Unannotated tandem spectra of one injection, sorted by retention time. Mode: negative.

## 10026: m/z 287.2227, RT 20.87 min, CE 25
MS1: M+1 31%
287.2213 <1.00>, 231.5447 <0.16>

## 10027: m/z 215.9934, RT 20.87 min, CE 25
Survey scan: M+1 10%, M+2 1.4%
215.9933 <1.00>, 144.0079 <0.02>

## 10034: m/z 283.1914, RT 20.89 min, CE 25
283.1937 <1.00>, 265.1803 <0.27>, 239.2012 <0.15>, 221.1914 <0.19>, 215.0092 <0.12>, 180.0848 <0.11>

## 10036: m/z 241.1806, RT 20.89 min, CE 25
241.1807 <1.00>, 223.0968 <0.14>, 110.9385 <0.13>, 87.9228 <0.12>

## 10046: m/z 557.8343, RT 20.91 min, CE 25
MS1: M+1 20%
301.2424 <0.63>, 301.2094 <1.00>, 132.9623 <0.54>, 108.9966 <0.47>

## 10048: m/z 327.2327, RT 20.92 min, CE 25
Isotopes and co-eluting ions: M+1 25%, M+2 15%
301.2447 <0.68>, 301.2086 <0.88>, 283.2419 <1.00>, 146.9379 <0.97>, 75.0077 <0.54>

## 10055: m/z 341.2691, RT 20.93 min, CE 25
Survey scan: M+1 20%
341.2690 <0.23>, 301.2162 <0.44>, 297.2441 <0.51>, 295.2241 <0.24>, 283.2640 <0.51>, 239.0412 <0.23>, 184.1881 <0.16>, 169.0960 <0.16>, 112.1523 <0.17>, 75.0075 <1.00>

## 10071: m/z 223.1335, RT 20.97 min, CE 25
223.1338 <1.00>, 190.8869 <0.36>, 181.1229 <0.37>, 179.1070 <0.31>, 179.0701 <0.19>, 178.1889 <0.14>, 162.8924 <0.66>, 161.8842 <0.28>, 146.8976 <0.24>, 141.9573 <0.16>, 81.9416 <0.13>

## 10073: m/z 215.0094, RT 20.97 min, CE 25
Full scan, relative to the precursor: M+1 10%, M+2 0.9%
215.1279 <0.01>, 215.0578 <0.01>, 215.0479 <0.01>, 215.0092 <1.00>, 214.9701 <0.01>, 214.9601 <0.01>

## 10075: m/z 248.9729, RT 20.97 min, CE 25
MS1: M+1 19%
248.9728 <1.00>, 112.9846 <0.17>

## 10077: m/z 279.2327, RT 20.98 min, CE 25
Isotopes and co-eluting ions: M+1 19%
279.2325 <1.00>, 110.9371 <0.03>

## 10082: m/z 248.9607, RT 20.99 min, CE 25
154.9727 <0.03>, 112.9846 <1.00>

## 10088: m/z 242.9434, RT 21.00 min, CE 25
225.1499 <0.10>, 224.2551 <0.04>, 174.9553 <1.00>, 159.0379 <0.04>, 155.8029 <0.04>, 146.9603 <0.28>, 144.9042 <0.08>

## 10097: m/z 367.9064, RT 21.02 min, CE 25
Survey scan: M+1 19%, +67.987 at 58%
231.9316 <1.00>, 230.8318 <0.14>, 225.2715 <0.11>, 187.9408 <0.68>, 101.0199 <0.12>, 81.8946 <0.12>

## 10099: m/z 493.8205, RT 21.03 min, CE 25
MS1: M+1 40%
401.8077 <1.00>, 270.4832 <0.72>, 197.1791 <0.63>, 192.3051 <0.66>, 184.4339 <0.60>, 167.5280 <0.68>, 110.8777 <0.76>

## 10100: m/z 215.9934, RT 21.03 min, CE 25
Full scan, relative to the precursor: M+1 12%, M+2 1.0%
215.9929 <1.00>, 157.8622 <0.01>, 144.0079 <0.02>, 125.8720 <0.01>

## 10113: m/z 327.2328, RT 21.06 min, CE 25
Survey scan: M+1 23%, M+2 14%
301.2357 <0.86>, 283.2428 <1.00>, 188.7936 <0.32>, 149.0740 <0.30>, 146.9368 <0.36>, 138.8938 <0.28>, 77.0722 <0.30>, 75.0076 <0.62>

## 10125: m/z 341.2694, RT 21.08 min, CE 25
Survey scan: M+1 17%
341.2727 <0.18>, 301.2223 <0.34>, 297.2432 <0.52>, 283.2632 <0.39>, 276.7491 <0.16>, 228.2096 <0.34>, 75.0075 <1.00>

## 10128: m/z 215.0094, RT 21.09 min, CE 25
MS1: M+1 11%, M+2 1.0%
215.1274 <0.01>, 215.0571 <0.01>, 215.0480 <0.01>, 215.0092 <1.00>, 214.9702 <0.01>, 214.9598 <0.01>

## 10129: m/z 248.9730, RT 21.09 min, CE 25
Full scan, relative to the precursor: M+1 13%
248.9728 <1.00>, 154.9726 <0.01>, 112.9845 <0.12>

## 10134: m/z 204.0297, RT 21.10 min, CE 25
204.0291 <1.00>, 178.0502 <0.29>, 166.7944 <0.27>, 166.1146 <0.24>, 161.8931 <0.42>, 160.0403 <0.28>

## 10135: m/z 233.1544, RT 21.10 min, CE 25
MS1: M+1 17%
233.1543 <1.00>, 227.0057 <0.04>, 188.9418 <0.08>, 176.9416 <0.04>, 159.0651 <0.09>, 144.9514 <0.02>, 116.9199 <0.03>, 115.9194 <0.02>, 97.0648 <0.04>, 77.9252 <0.02>

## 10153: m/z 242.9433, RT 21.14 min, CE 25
225.1489 <0.05>, 200.0584 <0.03>, 197.1900 <0.04>, 181.1587 <0.04>, 174.9552 <1.00>, 146.9601 <0.28>, 126.0244 <0.03>

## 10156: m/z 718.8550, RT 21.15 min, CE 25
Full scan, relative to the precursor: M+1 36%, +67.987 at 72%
693.9893 <0.36>, 378.9190 <0.66>, 310.9311 <0.87>, 301.2118 <1.00>, 242.9438 <0.85>, 191.8022 <0.37>, 174.9557 <0.69>, 143.9750 <0.39>, 110.9446 <0.43>, 92.9160 <0.38>

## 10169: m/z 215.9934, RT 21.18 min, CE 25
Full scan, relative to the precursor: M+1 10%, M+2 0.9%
215.9930 <1.00>, 144.0083 <0.02>

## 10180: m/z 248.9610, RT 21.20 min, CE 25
154.9725 <0.05>, 112.9845 <1.00>

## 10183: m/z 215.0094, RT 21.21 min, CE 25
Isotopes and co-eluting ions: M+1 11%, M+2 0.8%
215.1279 <0.01>, 215.0720 <0.01>, 215.0585 <0.01>, 215.0478 <0.01>, 215.0092 <1.00>, 214.9701 <0.01>, 214.9603 <0.01>

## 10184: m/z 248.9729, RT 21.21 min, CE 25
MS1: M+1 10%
248.9729 <1.00>, 154.9722 <0.01>, 112.9845 <0.09>

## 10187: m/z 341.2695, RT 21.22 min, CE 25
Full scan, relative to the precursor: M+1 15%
341.2700 <0.43>, 301.2191 <0.72>, 297.2437 <0.38>, 283.2642 <0.27>, 252.0458 <0.20>, 210.1685 <0.23>, 130.9682 <0.21>, 75.0077 <1.00>

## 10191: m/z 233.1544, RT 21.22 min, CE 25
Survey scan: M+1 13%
233.1543 <1.00>, 198.8201 <0.02>, 188.9420 <0.07>, 176.9423 <0.03>, 164.9255 <0.03>, 159.0654 <0.09>, 117.9271 <0.02>, 116.9193 <0.03>, 115.9193 <0.02>, 100.9247 <0.04>, 97.0650 <0.03>, 82.8926 <0.02>

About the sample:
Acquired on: Thermo Q Exactive Plus Orbitrap
Run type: pooled QC
Method: negative mode, reversed phase C18
Sample: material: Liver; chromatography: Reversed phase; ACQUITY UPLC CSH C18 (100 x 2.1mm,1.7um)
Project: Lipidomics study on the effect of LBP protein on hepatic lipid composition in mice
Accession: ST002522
